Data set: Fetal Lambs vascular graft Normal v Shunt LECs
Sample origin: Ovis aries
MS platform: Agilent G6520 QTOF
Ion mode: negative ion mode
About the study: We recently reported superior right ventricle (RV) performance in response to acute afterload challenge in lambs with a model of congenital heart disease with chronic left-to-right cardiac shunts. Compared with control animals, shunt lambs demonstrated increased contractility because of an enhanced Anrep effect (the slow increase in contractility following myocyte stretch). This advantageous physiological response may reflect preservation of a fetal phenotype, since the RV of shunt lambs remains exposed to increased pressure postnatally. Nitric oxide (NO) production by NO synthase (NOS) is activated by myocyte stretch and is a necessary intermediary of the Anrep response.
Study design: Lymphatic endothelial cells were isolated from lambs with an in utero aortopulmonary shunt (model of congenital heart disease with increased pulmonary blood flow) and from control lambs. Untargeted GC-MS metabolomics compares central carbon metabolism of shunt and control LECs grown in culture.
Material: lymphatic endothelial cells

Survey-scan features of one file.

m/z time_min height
360.027 10.28 7.4e3
210.038 10.30 7.9e4
116.972 10.30 1.7e4
314.023 10.30 8.4e3
524.032 10.30 7.8e3
606.029 10.30 6.0e3
456.044 10.32 1.7e4
292.040 10.32 1.1e4
232.020 10.32 9.0e3
118.969 10.32 6.3e3
125.873 10.32 5.7e3
374.042 10.33 1.6e4
538.045 10.33 1.1e4
444.982 10.33 5.5e3
620.045 10.35 7.7e3
255.233 10.38 6.0e3
362.981 10.40 6.3e3
142.020 10.48 1.4e4
633.035 10.50 2.0e4
469.029 10.52 4.7e4
223.020 10.52 3.2e4
455.014 10.52 2.8e4
619.020 10.52 1.7e4
715.038 10.52 1.2e4
739.000 10.52 1.0e4
783.017 10.52 5.9e3
387.026 10.53 6.6e4
551.033 10.53 3.1e4
273.128 10.53 7.0e3
305.023 10.57 5.2e4
427.017 10.57 1.4e4
701.021 10.57 1.2e4
537.017 10.58 2.4e4
605.004 10.58 7.6e3
821.002 10.58 7.1e3
59.014 10.60 6.0e4
656.997 10.60 1.2e4
523.002 10.60 9.3e3
806.988 10.62 1.2e4
209.004 10.63 1.2e4
724.984 10.65 1.0e4
888.987 10.65 6.6e3
710.968 10.65 5.6e3
276.994 10.67 5.9e3
373.010 10.68 3.4e4
291.007 10.68 2.3e4
687.004 10.68 6.4e3
141.017 10.70 3.0e5
574.994 10.70 1.4e4
440.999 10.70 9.8e3
358.996 10.72 8.6e3
127.001 10.75 7.1e4
560.978 10.82 1.1e4
642.981 10.82 1.0e4
492.990 10.85 1.5e4
495.004 10.85 7.1e3
696.983 10.85 6.2e3
509.019 10.92 1.0e4
345.015 10.97 1.9e4
682.972 10.97 5.9e3
410.987 10.98 2.0e4
830.949 11.02 5.3e3
614.983 11.03 7.1e3
263.016 11.03 6.0e3
478.975 11.23 1.1e4
413.002 11.23 8.4e3
330.999 11.28 9.4e3
600.969 11.38 6.7e3
175.043 11.40 8.8e3
666.943 11.45 5.8e3
396.971 11.46 1.3e4
584.938 11.46 5.8e3
532.981 11.50 7.6e3
518.966 11.50 6.9e3
598.952 11.50 5.7e3
450.978 11.51 8.6e3
436.962 11.53 6.3e3
502.934 11.53 6.2e3
112.986 11.55 9.5e3
328.984 11.56 2.4e4
368.975 11.56 1.1e4
314.968 11.58 1.3e4
308.098 11.61 6.7e3
246.981 11.65 2.6e4
232.965 11.65 1.1e4
516.949 11.65 6.6e3
354.960 11.65 6.5e3
420.932 11.66 6.5e3
181.009 11.71 6.7e3
272.957 11.71 6.2e3
338.930 11.73 5.6e3
151.026 11.83 4.1e4
256.924 11.90 5.3e3
434.947 11.96 8.2e3
173.104 12.01 6.3e3
167.021 12.25 1.3e4
132.030 12.50 5.8e3
273.991 12.60 1.5e4
128.035 12.60 1.3e4
146.046 12.61 7.6e4
359.043 12.61 7.0e3
355.993 12.61 6.2e3
168.027 12.63 5.7e4
250.030 12.63 1.5e4
485.919 12.63 1.2e4
570.969 12.63 5.3e3
379.955 12.65 1.0e4
591.884 12.65 9.1e3
419.948 12.65 7.9e3
208.020 12.65 7.7e3
525.911 12.65 6.6e3
697.847 12.65 6.3e3
236.015 12.65 5.9e3
313.983 12.66 7.8e3
909.775 12.68 9.7e3
182.043 12.75 5.3e3
204.970 12.90 1.2e4
392.936 13.11 5.9e3
145.098 13.16 6.8e4
167.080 13.16 9.3e3
227.101 13.18 7.8e3
462.990 13.18 5.4e3
758.752 13.20 6.0e3
185.090 13.21 8.0e3
176.984 13.25 6.5e3
568.954 13.25 6.1e3
357.026 13.26 6.4e3
286.973 13.28 1.2e4
502.978 13.28 5.7e3
482.870 13.28 5.3e3
270.942 13.31 1.5e4
221.018 13.43 5.4e3
310.934 13.46 8.6e3
864.716 13.46 6.0e3
930.687 13.48 2.4e4
376.905 13.48 7.8e3
718.759 13.51 1.7e4
352.944 13.53 1.0e4
824.723 13.56 3.5e4
632.792 13.58 8.4e3
579.809 13.58 7.8e3
685.773 13.58 7.1e3
771.741 13.58 6.2e3
791.738 13.58 5.3e3
665.777 13.60 9.6e3
970.680 13.60 7.6e3
738.756 13.60 6.4e3
416.896 13.61 5.9e3
1036.651 13.63 1.1e4
559.813 13.63 7.3e3
980.019 13.75 6.0e5
805.986 13.75 4.9e4
705.991 13.75 1.1e4
880.022 13.75 8.3e3
347.871 13.81 1.6e4
286.962 13.81 7.0e3
310.922 13.81 6.9e3
400.850 13.85 7.2e4
546.799 13.85 9.7e3
176.978 13.85 6.0e3
334.882 13.86 3.8e4
440.859 13.93 2.1e4
966.000 13.95 6.3e4
955.970 13.95 9.1e3
967.000 14.08 1.8e4
255.233 14.18 5.4e3
221.019 14.31 5.4e3
122.967 14.38 1.8e4
373.922 14.65 7.3e3
413.914 14.65 5.9e3
479.885 14.65 5.3e3
161.993 14.66 9.4e3
267.957 14.66 7.6e3
140.011 14.68 2.0e4
78.959 14.68 5.8e3
306.076 14.86 2.1e4
328.057 14.88 8.8e3
526.164 15.08 7.5e3
353.048 15.11 6.8e4
375.030 15.11 1.1e4
416.839 15.15 8.8e3
391.004 15.15 6.5e3
355.048 15.16 5.3e3
310.877 15.21 1.3e4
350.869 15.26 7.1e3
244.905 15.30 6.2e3
373.082 15.35 1.2e4
307.111 15.36 5.8e4
229.134 15.36 1.5e4
175.043 15.38 5.4e3
329.029 15.40 5.7e3
432.815 15.41 5.9e3
161.044 15.50 5.8e3
204.913 15.58 2.6e4
138.941 15.58 7.2e3
326.851 15.60 7.7e3
139.001 15.63 1.2e4
613.138 15.63 5.6e3
117.019 15.65 2.2e4
133.014 15.66 1.9e4
115.003 15.66 6.3e3
221.019 15.66 6.1e3
220.888 15.68 9.3e3
300.048 15.70 6.6e3
658.027 15.78 5.4e3
628.056 15.80 8.8e4
644.029 15.80 3.8e4
650.037 15.80 2.7e4
666.011 15.80 2.7e4
687.994 15.80 1.8e4
282.038 15.80 1.4e4
302.533 15.80 1.3e4
672.019 15.80 1.0e4
494.046 15.80 7.4e3
636.043 15.80 6.9e3
709.980 15.80 5.7e3
606.074 15.81 1.9e5
563.067 15.81 1.6e4
703.968 15.81 7.7e3
647.035 15.81 7.0e3
681.985 15.81 5.6e3
565.047 15.86 1.1e4
763.977 15.88 8.4e3
726.016 15.88 8.3e3
748.001 15.88 8.0e3
118.942 16.00 4.4e4
260.874 16.00 1.1e4
121.029 16.01 2.1e4
165.019 16.03 1.3e4
224.906 16.03 6.8e3
240.880 16.05 9.9e3
158.933 16.05 5.7e3
418.781 16.05 5.6e3
216.982 16.06 1.1e4
396.798 16.06 5.4e3
276.847 16.11 1.5e4
434.753 16.11 6.2e3
252.907 16.13 5.7e3
259.022 16.15 6.0e3
174.927 16.26 8.0e3
336.858 16.33 5.4e3
374.814 16.35 7.2e3
265.042 16.36 1.6e4
363.009 16.36 6.7e3
216.910 16.40 4.7e4
472.782 16.41 6.9e3
218.908 16.41 5.7e3
488.754 16.46 8.5e3
390.788 16.48 6.5e3
256.860 16.50 6.1e3
608.693 16.50 5.3e3
96.961 16.51 9.5e3
232.884 16.53 3.1e4
292.821 16.53 1.2e4
352.833 16.53 7.2e3
134.916 16.55 4.1e4
420.995 16.60 5.6e3
444.024 16.61 2.0e4
481.980 16.61 9.5e3
346.055 16.63 1.0e5
323.027 16.63 1.7e4
466.008 16.63 8.5e3
384.011 16.63 6.1e3
121.029 16.65 1.6e5
165.019 16.65 1.0e5
77.040 16.65 1.1e4
368.036 16.65 6.3e3
134.047 16.65 5.4e3
220.897 16.73 7.4e3
236.878 16.96 7.4e3
78.959 16.98 9.3e3
608.749 17.15 7.5e3
336.885 17.25 1.0e4
472.818 17.26 9.9e3
434.861 17.40 6.1e3
216.928 17.51 4.2e4
352.860 17.51 1.9e4
96.970 17.51 1.5e4
624.724 17.51 6.7e3
234.904 17.51 5.7e3
198.918 17.53 1.9e4
488.791 17.53 1.1e4
174.946 17.55 1.6e4
570.793 17.55 7.6e3
706.725 17.56 5.6e3
176.936 17.58 2.8e4
214.892 17.58 9.2e3
254.909 17.60 6.6e3
314.903 17.61 1.9e4
194.946 17.63 3.7e4
450.836 17.63 1.6e4
236.897 17.65 1.1e4
466.810 17.68 1.3e4
368.834 17.68 1.2e4
548.812 17.68 9.7e3
428.853 17.68 7.1e3
334.864 17.68 6.5e3
586.768 17.70 1.1e4
564.786 17.70 9.2e3
602.742 17.73 5.7e3
232.902 17.75 4.0e4
684.743 17.76 8.0e3
330.878 17.78 2.8e4
121.029 17.98 4.0e4
165.019 17.98 2.8e4
611.143 17.98 9.3e3
362.050 18.00 1.0e4
310.976 18.03 7.0e3
191.019 18.05 1.9e5
197.039 18.05 3.9e4
129.019 18.05 7.1e3
111.009 18.06 1.7e4
116.025 18.06 6.6e3
228.972 18.08 5.5e3
212.998 18.08 5.5e3
343.071 18.20 9.3e3
579.025 18.45 1.0e4
220.888 18.71 8.3e3
402.993 18.81 8.2e3
426.021 18.93 3.4e4
441.039 18.93 9.0e3
448.002 18.95 8.3e3
463.976 18.95 6.2e3
204.913 19.18 1.3e4
138.941 19.40 6.4e3
188.939 19.60 7.6e3
342.043 19.75 2.1e4
240.051 19.75 8.0e3
380.000 19.75 7.5e3
320.061 19.76 4.7e4
302.051 19.76 3.0e4
358.017 19.76 1.2e4
364.025 19.76 5.8e3
482.958 20.11 5.9e3
505.987 20.20 2.2e4
527.967 20.21 9.4e3
221.024 25.38 1.1e4
263.035 26.11 6.2e3
175.043 26.16 8.6e3
232.924 26.21 9.9e3
705.990 26.24 1.1e4
805.984 26.26 4.6e4
980.017 26.28 6.9e5
119.036 26.28 2.3e4
136.936 26.31 7.1e3
982.995 26.34 1.4e4
154.947 26.38 2.4e4
880.020 26.46 1.1e4
207.009 26.46 6.8e3
281.248 26.46 5.5e3
265.148 26.98 1.4e4
248.973 27.01 2.8e4
263.035 27.06 5.4e3
249.017 27.71 5.8e3
249.014 30.09 6.6e3
249.012 30.71 6.6e3
249.016 31.44 6.5e3
248.975 31.68 1.5e4
249.015 32.76 6.3e3
249.015 34.63 6.3e3
